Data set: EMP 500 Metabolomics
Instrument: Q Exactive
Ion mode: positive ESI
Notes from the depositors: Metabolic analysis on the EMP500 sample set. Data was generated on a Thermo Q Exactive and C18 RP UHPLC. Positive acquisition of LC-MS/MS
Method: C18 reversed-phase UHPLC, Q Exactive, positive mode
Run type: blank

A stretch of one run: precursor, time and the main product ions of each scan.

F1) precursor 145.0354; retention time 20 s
127.0393 44
122.0195 580
121.9663 31
120.9810 118
102.9704 241
100.1122 87
99.0442 123
97.0286 24
97.0078 42
85.0286 28
84.9599 999
81.0337 22
71.0496 41
56.9653 41

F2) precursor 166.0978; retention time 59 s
143.9971 63
125.9866 29
124.0871 29
120.9810 114
102.9704 242
84.9599 999

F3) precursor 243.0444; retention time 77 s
220.0290 106
215.0230 362
198.0155 32
197.1314 27
197.0126 999
179.0022 131
167.7928 26
108.0040 25
56.9653 49

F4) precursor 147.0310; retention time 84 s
147.0318 27
142.0259 132
124.0151 999
123.9646 770
123.0229 33
122.0195 103
105.9541 52
104.0455 126
103.0390 28
101.1154 34
100.1125 29
97.0078 28
92.0183 24
88.9530 30
85.0284 28
69.0339 54
64.9277 157
55.0548 27

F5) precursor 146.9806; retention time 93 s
146.9807 30
142.0257 152
124.0152 900
123.9646 999
123.0235 30
122.0193 61
105.9539 99
104.0455 115
101.1149 25
97.0080 45
84.9601 30
83.0491 24
69.0339 104
64.9278 148
61.0403 26
60.0448 26
56.9486 24

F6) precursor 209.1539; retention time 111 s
209.1541 999
193.1224 51
168.0770 379
153.0916 14
151.0392 18
150.0665 613
149.0611 23
84.9598 54
82.9449 13
80.9482 44
57.0705 32

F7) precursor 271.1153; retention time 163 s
271.1144 999
230.1406 124
172.2169 73
148.0873 76
137.9114 80
97.0657 66
81.9968 57
53.9015 53

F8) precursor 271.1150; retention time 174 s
271.1152 999
230.1419 107
168.8874 49
148.0872 76
142.9810 47
135.8829 43
126.9956 42
124.0873 99
86.0704 37
82.9454 45
80.9483 61
63.0234 43
61.9700 41
59.0246 40
51.0193 42

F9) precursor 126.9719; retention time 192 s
126.9723 45
121.9665 30
120.9810 106
116.9721 56
109.0286 221
105.0036 41
103.9559 53
102.9703 234
100.0244 37
85.9455 47
85.0761 25
84.9599 999
84.0097 29
81.0337 85
67.9353 90
59.0609 43
57.9354 34
56.9653 94

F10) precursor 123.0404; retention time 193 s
118.0350 25
100.0244 71
88.0232 438
79.0181 999
70.0129 177
56.9653 324

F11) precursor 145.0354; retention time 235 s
122.0194 845
121.9664 127
120.9811 97
102.9704 253
100.1122 80
99.0443 81
97.0078 61
85.9633 25
85.0399 39
85.0287 22
84.9599 999
71.0495 29
62.9294 21
56.9654 37

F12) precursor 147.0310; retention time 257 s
147.0317 105
142.0259 82
124.0150 994
123.9645 999
123.0227 48
122.0198 138
105.9542 29
104.0458 106
103.0394 40
97.0080 49
88.9532 115
87.0197 25
85.0290 26
84.9601 27
83.0134 25
69.0341 108
64.9280 144
60.0451 45

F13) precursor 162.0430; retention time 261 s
162.0433 257
158.0509 45
140.0298 139
139.9824 999
139.0269 320
138.9863 81
121.0164 272
120.9809 39
116.9660 270
115.9701 43
105.0705 33
102.9703 73
84.9598 471
80.9452 156
58.0657 60
51.8984 26

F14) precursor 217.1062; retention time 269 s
217.1057 999
194.9847 84
177.0190 120
176.9729 82
173.0812 197
170.9087 98
159.0077 61
157.0257 66
155.0706 75
153.9369 103
152.8976 257
151.9379 75
134.8867 334
111.0444 116
74.9313 47

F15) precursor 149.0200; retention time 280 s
149.0233 999
140.9517 58
126.9724 98
122.0197 75
121.0287 190
109.0761 50
105.0338 94
93.0703 52
87.0444 83
73.0652 71

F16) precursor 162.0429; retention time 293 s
162.0432 999
139.9825 161
139.0268 763
121.0163 649
72.0451 37
60.9046 33
58.0656 95

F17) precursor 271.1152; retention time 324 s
271.1145 999
247.0882 53
231.1218 67
230.1406 122
148.0878 49
144.0831 52
85.9562 50
82.9450 280
80.9482 402
65.0355 43
59.9161 43

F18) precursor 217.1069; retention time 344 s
217.1061 999
183.9716 40
176.1191 45
176.0813 62
153.9370 326
151.9385 77
144.9865 37
135.9264 140
135.0664 37
134.0713 44
129.1138 36
107.0453 36
90.8966 34
80.9483 44
67.9127 38

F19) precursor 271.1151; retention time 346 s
271.1154 999
231.1249 40
230.1407 150
225.1133 33
225.0288 29
189.1129 41

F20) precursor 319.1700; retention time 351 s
319.1668 999
242.8473 25
193.9701 25
184.8887 44
90.9770 26
82.9504 21
82.9452 128
80.9479 174
75.0885 20

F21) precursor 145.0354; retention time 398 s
122.0194 781
121.9663 241
120.9810 102
103.9557 25
102.9704 236
100.1121 36
99.0441 29
97.0078 57
85.9633 27
84.9599 999
81.0146 31
62.9295 42
56.9653 38

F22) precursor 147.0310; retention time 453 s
147.0322 33
142.0256 205
124.0151 999
123.9645 804
123.0232 34
122.0194 167
106.9636 52
105.9543 89
104.0455 59
103.0392 43
102.9707 29
100.1123 28
97.0079 95
88.9527 109
84.9598 99
83.0132 40
69.0339 132
64.9278 97

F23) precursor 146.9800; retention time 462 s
146.9815 30
142.0252 167
124.0152 939
123.9645 999
123.0228 38
122.0195 147
106.9634 27
105.9542 45
104.0457 53
103.0388 40
97.0077 46
88.9528 82
84.9600 49
83.0493 43
83.0130 28
69.0337 91
64.9278 136
61.0401 26

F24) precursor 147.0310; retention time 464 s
147.0317 24
142.0259 175
124.0152 999
123.9646 953
123.0227 40
122.0195 118
121.9667 23
105.9545 31
104.0458 96
97.0078 41
92.0183 86
88.9528 31
84.9602 77
83.0131 25
82.0058 24
74.0082 23
69.0338 56
64.9277 148

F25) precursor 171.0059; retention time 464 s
167.9509 73
150.0144 598
149.9406 999
148.9772 154
132.8897 22
132.0037 107
131.9300 345
130.9667 55
130.0615 24
125.9610 47
122.0194 356
108.9138 30
107.9504 34
100.1122 29
99.0035 61
90.9033 340

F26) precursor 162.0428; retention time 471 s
162.0431 372
140.0299 40
139.9823 999
139.0273 334
138.9866 38
121.0164 347
117.0546 44
116.9662 317
102.9704 76
98.9557 53
97.0292 44
84.9600 497
80.9451 59
79.9493 35
69.0342 45
58.0658 65

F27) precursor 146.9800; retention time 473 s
146.9809 34
142.0255 96
124.0151 758
123.9645 999
123.0225 27
122.0193 69
105.9540 40
104.0455 111
103.0391 21
97.0078 41
88.9527 78
69.0338 69
64.9276 155
61.0403 22

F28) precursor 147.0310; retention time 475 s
147.0313 25
142.0256 113
124.0151 768
123.9646 999
122.0192 74
105.9540 24
104.0457 102
103.0384 29
101.1162 21
97.0078 20
92.0185 30
85.0287 27
84.9600 21
83.0131 23
69.0338 24
64.9277 195

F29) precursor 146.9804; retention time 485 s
142.0258 81
124.0150 571
123.9645 999
105.9542 86
104.0455 76
103.0393 23
69.0339 25
64.9276 154

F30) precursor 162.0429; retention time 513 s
162.0426 947
146.8406 40
139.9824 86
139.0270 999
121.0765 57
121.0162 676
58.0657 171

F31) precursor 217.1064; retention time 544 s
217.1045 999
175.0993 84
157.0274 72
153.9368 601
152.9407 80
151.9390 255
146.9621 98
135.9266 120
128.9511 120
101.9836 47
94.9009 50
90.9770 55
80.9484 273
66.0303 44

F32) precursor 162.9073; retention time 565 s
145.0759 29
140.0818 43
139.0270 999
135.0915 30
131.9739 34
123.0789 44
122.0965 30
122.0841 36
122.0713 136
121.0760 56
121.0164 863
113.9638 40
105.9104 25
105.0334 47
98.0000 42
89.0595 28
72.9372 24
60.0810 23

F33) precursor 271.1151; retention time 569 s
271.1155 999
230.1419 47
124.0875 37
87.1175 24
69.0458 24

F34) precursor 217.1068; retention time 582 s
217.1065 999
175.0984 105
153.9372 143
135.9266 70
109.0776 74
87.8926 60
79.8686 53

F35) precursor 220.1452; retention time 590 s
220.1439 212
203.1198 26
184.8893 142
178.1351 31
162.1038 76
162.0092 32
161.1088 82
156.9700 22
138.9933 39
124.0873 25
82.9456 39
80.9481 999

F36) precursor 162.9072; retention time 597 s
157.9862 148
145.9751 99
139.0276 852
135.0573 98
132.9908 518
131.9743 187
131.8595 110
123.0793 201
122.0716 316
121.9571 229
121.0163 999
117.9798 398
116.9720 144
115.9646 161
113.9637 475
105.0336 164

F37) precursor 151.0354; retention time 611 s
146.0302 62
138.9803 108
133.9749 117
131.9744 41
128.0194 353
126.9721 79
118.0352 48
115.9642 171
113.9638 65
111.0204 196
105.0034 105
100.0244 182
97.0097 570
88.0044 999
87.0043 239
86.9930 41
78.9991 73
67.9353 84

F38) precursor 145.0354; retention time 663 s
127.0392 37
122.0194 580
121.9663 95
120.9810 112
118.9674 25
116.9724 21
102.9704 235
100.1121 29
99.0442 124
97.0078 47
85.9633 26
84.9599 999
71.0495 41
56.9653 35

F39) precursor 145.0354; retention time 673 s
127.0391 40
122.0194 626
121.9664 67
120.9810 108
102.9704 253
100.1122 37
99.0442 126
97.0078 49
85.9632 24
85.0285 25
84.9599 999
71.0495 44
56.9653 36

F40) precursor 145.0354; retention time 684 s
127.0393 36
122.0194 616
121.9663 71
120.9810 120
102.9704 237
100.1121 32
99.0442 121
97.0078 54
85.9632 33
85.0286 25
84.9599 999
71.0495 36
56.9654 35

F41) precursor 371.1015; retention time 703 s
355.0703 329
285.0092 413
268.9800 104
91.0575 999

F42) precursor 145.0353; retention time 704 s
127.0391 46
122.0194 564
121.9665 46
120.9810 111
102.9704 266
100.1122 38
99.0442 120
97.0285 20
97.0077 39
85.9633 27
85.0285 27
84.9599 999
71.0495 43
56.9653 37
